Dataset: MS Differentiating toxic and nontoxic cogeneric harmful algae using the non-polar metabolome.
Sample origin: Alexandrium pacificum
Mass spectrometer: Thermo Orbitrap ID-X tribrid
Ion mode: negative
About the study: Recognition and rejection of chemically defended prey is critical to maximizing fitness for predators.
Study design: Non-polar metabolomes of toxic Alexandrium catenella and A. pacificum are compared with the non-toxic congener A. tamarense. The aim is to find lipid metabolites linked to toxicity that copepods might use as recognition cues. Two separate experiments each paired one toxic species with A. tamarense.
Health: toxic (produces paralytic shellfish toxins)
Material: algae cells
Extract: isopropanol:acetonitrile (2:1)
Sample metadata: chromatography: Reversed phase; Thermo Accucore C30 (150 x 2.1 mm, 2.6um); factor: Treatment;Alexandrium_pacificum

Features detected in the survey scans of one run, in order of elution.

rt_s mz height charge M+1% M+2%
45 332.854 1.6e5 - - -
45 342.883 1.5e5 - - -
45 298.849 1.4e5 - - -
46 310.860 4.5e5 - - -
46 454.927 3.9e5 - - -
46 472.831 2.5e5 1 46 65
46 358.850 2.1e5 1 36 69
46 491.892 2.0e5 - - -
46 271.889 1.7e5 - - -
46 356.852 1.6e5 - - -
46 456.925 1.6e5 1 30 -
46 280.921 1.6e5 - - -
46 476.922 1.5e5 - - -
46 435.870 1.5e5 - - -
47 208.956 4.8e5 - - -
47 380.905 2.5e5 - - -
47 216.981 1.9e5 - - -
47 215.033 1.6e5 - - -
47 713.474 9.1e5 1 42 30
47 228.964 2.0e5 - - -
47 258.062 1.7e5 - - -
48 264.052 3.7e5 - - -
48 295.119 2.2e5 - - -
48 351.075 1.8e5 - - -
48 161.944 1.6e5 - - -
48 212.911 1.6e5 - - -
48 455.928 1.5e5 - - -
48 296.078 7.3e5 1 12 -
48 293.080 4.9e5 - - -
48 410.071 2.2e5 - - -
48 333.111 2.1e5 - - -
48 349.106 1.9e5 - - -
48 295.077 1.7e5 - - -
49 371.096 5.6e5 1 21 -
49 385.111 5.0e5 - - -
49 487.306 4.9e5 1 33 35
49 441.138 4.7e5 - - -
49 363.121 4.7e5 - - -
49 429.138 4.7e5 - - -
49 351.121 3.9e5 - - -
49 443.154 3.8e5 - - -
49 307.096 3.8e5 - - -
49 341.124 3.4e5 - - -
49 497.335 3.1e5 - - -
49 500.920 3.1e5 1 46 53
49 321.111 2.7e5 - - -
49 361.106 2.5e5 - - -
49 375.121 2.5e5 - - -
49 379.116 2.3e5 - - -
49 239.093 2.2e5 - - -
49 949.671 2.0e5 - - -
49 275.824 2.0e5 - - -
49 309.093 2.0e5 - - -
49 427.122 1.9e5 - - -
49 336.109 1.8e5 - - -
49 513.160 1.7e5 - - -
49 209.944 1.6e5 - - -
49 431.154 1.5e5 - - -
49 319.095 1.5e5 - - -
49 279.124 1.5e5 - - -
49 501.193 1.5e5 - - -
49 407.148 5.0e5 1 20 33
49 297.134 4.8e5 - - -
49 349.142 4.6e5 - - -
49 365.137 4.4e5 - - -
49 421.164 4.3e5 - - -
49 455.154 4.3e5 - - -
49 377.137 4.2e5 - - -
49 335.127 3.8e5 - - -
49 435.180 3.8e5 - - -
49 309.135 3.4e5 - - -
49 389.137 3.3e5 - - -
49 427.159 3.2e5 - - -
49 457.133 3.1e5 - - -
49 425.143 3.0e5 - - -
49 379.153 3.0e5 - - -
49 423.179 3.0e5 - - -
49 439.123 2.9e5 - - -
49 403.153 2.9e5 - - -
49 405.132 2.8e5 - - -
49 409.164 2.8e5 - - -
49 487.181 2.7e5 - - -
49 403.197 2.7e5 - - -
49 419.148 2.5e5 - - -
49 477.190 2.5e5 - - -
49 363.158 2.4e5 - - -
49 393.132 2.4e5 - - -
49 411.127 2.2e5 - - -
49 507.201 2.1e5 - - -
49 399.127 2.1e5 - - -
49 449.159 2.1e5 - - -
49 371.127 2.1e5 - - -
49 451.175 2.0e5 - - -
49 347.126 1.9e5 - - -
49 453.138 1.9e5 - - -
49 313.129 1.9e5 - - -
49 361.142 1.9e5 - - -
49 491.206 1.9e5 - - -
49 501.160 1.8e5 - - -
49 445.164 1.8e5 - - -
49 423.161 1.8e5 - - -
49 471.243 1.7e5 - - -
49 401.137 1.7e5 - - -
49 435.143 1.6e5 - - -
49 429.169 1.6e5 - - -
49 423.143 1.6e5 - - -
49 187.083 1.5e5 - - -
49 433.118 1.5e5 - - -
49 359.126 1.5e5 - - -
49 167.002 1.5e5 - - -
49 365.118 1.5e5 - - -
50 723.503 9.2e5 1 45 -
50 393.168 5.9e5 1 24 34
50 173.030 4.8e5 - - -
50 325.129 4.2e5 - - -
50 391.153 3.5e5 - - -
50 513.197 3.4e5 - - -
50 465.190 3.2e5 - - -
50 405.169 3.1e5 - - -
50 431.185 3.1e5 - - -
50 471.149 2.8e5 - - -
50 497.165 2.7e5 - - -
50 451.211 2.4e5 - - -
50 421.128 2.2e5 - - -
50 419.184 1.8e5 - - -
50 497.222 1.8e5 - - -
50 339.145 1.8e5 - - -
50 437.159 1.7e5 - - -
50 253.109 1.7e5 - - -
50 533.217 1.6e5 - - -
50 353.118 1.6e5 - - -
50 525.160 1.5e5 - - -
50 461.159 1.5e5 - - -
50 351.145 1.4e5 - - -
50 383.096 1.4e5 - - -
50 471.185 4.4e5 1 22 -
50 449.195 4.0e5 - - -
50 407.184 3.2e5 - - -
50 463.175 3.2e5 - - -
50 413.143 2.9e5 - - -
50 483.186 2.7e5 - - -
50 541.192 2.6e5 - - -
50 481.170 2.5e5 - - -
50 353.160 2.2e5 - - -
50 327.145 2.2e5 - - -
50 283.119 2.2e5 - - -
50 343.139 2.1e5 - - -
50 463.211 2.1e5 - - -
50 479.206 2.0e5 - - -
50 711.469 1.9e5 - - -
50 433.164 1.8e5 - - -
50 467.206 1.8e5 - - -
50 449.143 1.8e5 - - -
50 369.155 1.8e5 - - -
50 493.186 1.7e5 - - -
50 269.140 1.7e5 - - -
50 523.233 1.6e5 - - -
50 499.145 1.6e5 - - -
50 523.181 1.5e5 - - -
50 387.158 1.4e5 - - -
51 679.375 9.1e5 1 40 61
51 207.837 3.1e5 - - -
51 501.196 2.4e5 - - -
51 397.112 2.3e5 - - -
51 511.181 2.2e5 - - -
51 604.334 2.1e5 - - -
51 259.119 2.0e5 - - -
51 273.828 2.0e5 - - -
51 527.176 1.6e5 - - -
51 229.091 1.5e5 - - -
52 643.398 6.0e5 1 42 36
52 499.181 4.5e5 1 20 -
52 457.170 3.2e5 - - -
52 433.200 2.6e5 - - -
52 557.221 2.3e5 - - -
52 415.198 2.0e5 - - -
52 365.160 2.0e5 - - -
52 539.212 1.9e5 - - -
52 533.261 1.8e5 - - -
52 541.228 1.6e5 - - -
52 571.237 1.6e5 - - -
52 407.103 1.4e5 - - -
52 385.151 1.4e5 - - -
52 193.816 6.7e5 - - -
52 485.165 5.1e5 - - -
52 469.170 3.8e5 - - -
52 447.180 2.4e5 - - -
52 529.191 2.4e5 - - -
52 173.435 2.3e5 - - -
52 371.171 2.3e5 - - -
52 437.195 2.2e5 - - -
52 377.174 2.0e5 - - -
52 359.171 2.0e5 - - -
52 569.221 2.0e5 - - -
52 511.217 1.9e5 - - -
52 413.182 1.9e5 - - -
52 359.150 1.9e5 - - -
52 485.120 1.8e5 - - -
52 431.148 1.7e5 - - -
52 583.237 1.7e5 - - -
52 445.208 1.7e5 - - -
52 203.799 1.7e5 - - -
52 241.758 1.6e5 - - -
52 341.160 1.6e5 - - -
52 515.251 1.6e5 - - -
52 379.176 1.5e5 - - -
52 243.756 1.5e5 - - -
52 507.186 1.5e5 - - -
52 571.200 1.4e5 - - -
53 483.149 5.0e5 - - -
53 205.840 3.7e5 - - -
53 543.207 3.7e5 - - -
53 527.212 3.6e5 - - -
53 209.085 3.5e5 - - -
53 509.165 3.1e5 - - -
53 485.201 3.0e5 - - -
53 397.187 2.7e5 - - -
53 421.200 2.3e5 - - -
53 515.212 2.3e5 - - -
53 525.197 2.2e5 - - -
53 555.205 1.8e5 - - -
53 505.222 1.8e5 - - -
53 383.171 1.8e5 - - -
53 357.155 1.7e5 - - -
53 447.224 1.7e5 - - -
53 455.229 1.7e5 - - -
53 507.238 1.6e5 - - -
53 527.251 1.6e5 - - -
53 399.166 1.5e5 - - -
53 475.175 1.5e5 - - -
53 271.119 1.5e5 - - -
53 475.211 1.4e5 - - -
53 155.865 8.1e5 - - -
53 226.979 7.3e5 - - -
53 385.223 5.4e5 - - -
53 385.187 2.3e5 - - -
53 195.103 2.1e5 - - -
53 243.124 2.0e5 - - -
53 521.217 1.9e5 - - -
53 493.222 1.7e5 - - -
53 585.253 1.6e5 - - -
53 241.108 1.6e5 - - -
53 431.193 1.6e5 - - -
53 285.135 1.4e5 - - -
54 467.154 4.1e5 - - -
54 529.228 2.4e5 - - -
54 1010.708 1.9e5 - - -
54 725.354 1.9e5 - - -
54 288.937 1.8e5 - - -
54 427.198 1.7e5 - - -
54 315.145 1.7e5 - - -
54 389.182 1.7e5 - - -
54 241.759 1.6e5 - - -
54 331.176 1.6e5 - - -
54 499.217 1.6e5 - - -
54 293.140 1.6e5 - - -
54 464.119 3.0e5 - - -
54 387.184 2.8e5 - - -
54 345.155 2.3e5 - - -
54 473.240 2.1e5 - - -
54 381.192 1.9e5 - - -
54 157.862 1.8e5 - - -
54 239.761 1.7e5 - - -
54 435.216 1.7e5 - - -
54 283.155 1.7e5 - - -
54 255.823 1.7e5 - - -
54 513.233 1.7e5 - - -
54 423.203 1.7e5 - - -
54 311.114 1.6e5 - - -
54 457.208 1.6e5 - - -
54 387.166 1.5e5 - - -
55 242.177 4.8e5 - - -
55 632.365 2.6e5 - - -
55 311.150 2.5e5 - - -
55 337.166 1.8e5 - - -
55 557.296 1.8e5 - - -
55 483.216 1.7e5 - - -
55 221.119 1.6e5 - - -
55 391.189 1.6e5 - - -
55 431.172 1.6e5 - - -
55 433.208 1.6e5 - - -
55 435.203 1.5e5 - - -
55 287.187 1.5e5 - - -
55 1079.747 1.5e5 - - -
55 267.124 1.5e5 - - -
55 373.150 1.4e5 - - -
55 165.837 3.6e5 - - -
55 163.840 3.1e5 - - -
55 387.202 2.8e5 - - -
55 429.213 2.6e5 - - -
55 417.213 2.4e5 - - -
55 323.186 2.3e5 - - -
55 411.203 2.1e5 - - -
55 383.207 2.1e5 - - -
55 439.198 2.0e5 - - -
55 367.176 2.0e5 - - -
55 475.219 1.9e5 - - -
55 327.181 1.8e5 - - -
55 662.341 1.8e5 - - -
55 461.195 1.7e5 - - -
55 385.169 1.7e5 - - -
55 355.176 1.7e5 - - -
55 503.251 1.7e5 - - -
55 485.232 1.6e5 - - -
55 465.227 1.6e5 - - -
55 349.165 1.6e5 - - -
55 381.155 1.5e5 - - -
55 425.182 1.5e5 - - -
55 447.135 1.5e5 - - -
55 559.275 1.5e5 - - -
55 359.207 1.5e5 - - -
55 461.240 1.5e5 - - -
56 449.150 8.1e5 1 23 -
56 385.166 3.7e5 - - -
56 357.192 3.2e5 - - -
56 371.207 3.1e5 - - -
56 369.192 2.9e5 - - -
56 459.224 2.9e5 - - -
56 299.150 2.8e5 - - -
56 263.129 2.7e5 - - -
56 257.820 2.7e5 - - -
56 173.435 2.6e5 - - -
56 431.229 2.5e5 - - -
56 315.181 2.4e5 - - -
56 373.187 2.4e5 - - -
56 383.153 2.3e5 - - -
56 239.129 2.2e5 - - -
56 441.213 2.1e5 - - -
56 401.182 2.1e5 - - -
56 285.171 2.1e5 - - -
56 608.262 2.1e5 - - -
56 453.250 2.1e5 - - -
56 517.267 2.0e5 - - -
56 329.160 2.0e5 - - -
56 485.240 2.0e5 - - -
56 241.145 1.9e5 - - -
56 297.171 1.8e5 - - -
56 317.160 1.8e5 - - -
56 253.145 1.6e5 - - -
56 417.250 1.6e5 - - -
56 323.150 1.6e5 - - -
56 473.195 1.6e5 - - -
56 321.171 1.5e5 - - -
56 483.261 1.5e5 - - -
56 720.410 4.5e5 - - -
56 299.186 3.9e5 - - -
56 493.245 3.6e5 1 34 -
56 443.229 3.2e5 - - -
56 471.261 3.2e5 - - -
56 415.234 3.0e5 - - -
56 255.161 2.6e5 - - -
56 301.166 2.5e5 - - -
56 413.218 2.5e5 - - -
56 571.275 2.2e5 - - -
56 469.245 2.1e5 - - -
56 487.256 2.1e5 - - -
56 397.223 2.1e5 - - -
56 606.264 2.1e5 - - -
56 543.282 1.8e5 - - -
56 751.339 1.8e5 - - -
56 325.166 1.7e5 - - -
56 545.298 1.5e5 - - -
56 739.370 1.5e5 - - -
56 309.171 1.5e5 - - -
57 350.126 7.0e5 1 23 -
57 325.202 5.6e5 1 17 -
57 221.082 5.4e5 - - -
57 269.122 3.8e5 - - -
57 511.256 3.1e5 - - -
57 343.212 2.8e5 - - -
57 399.202 2.7e5 - - -
57 399.166 2.5e5 - - -
57 687.180 2.5e5 - - -
57 467.229 2.3e5 - - -
57 343.176 2.2e5 - - -
57 457.245 2.0e5 - - -
57 499.256 1.9e5 - - -
57 689.177 1.9e5 - - -
57 501.227 1.8e5 - - -
57 473.276 1.8e5 - - -
57 501.271 1.8e5 - - -
57 313.166 1.7e5 - - -
57 229.145 1.7e5 - - -
57 529.303 1.6e5 - - -
57 529.267 1.6e5 - - -
57 281.140 1.6e5 - - -
57 333.171 1.5e5 - - -
57 386.226 1.5e5 - - -
57 339.181 1.4e5 - - -
57 271.156 1.4e5 - - -
58 387.185 4.5e5 1 22 -
58 341.197 4.4e5 - - -
58 495.261 3.8e5 - - -
58 707.344 3.7e5 1 45 -
58 423.185 3.6e5 - - -
58 722.406 3.2e5 - - -
58 249.153 2.3e5 - - -
58 485.276 2.0e5 - - -
58 439.234 1.8e5 - - -
58 419.130 1.7e5 - - -
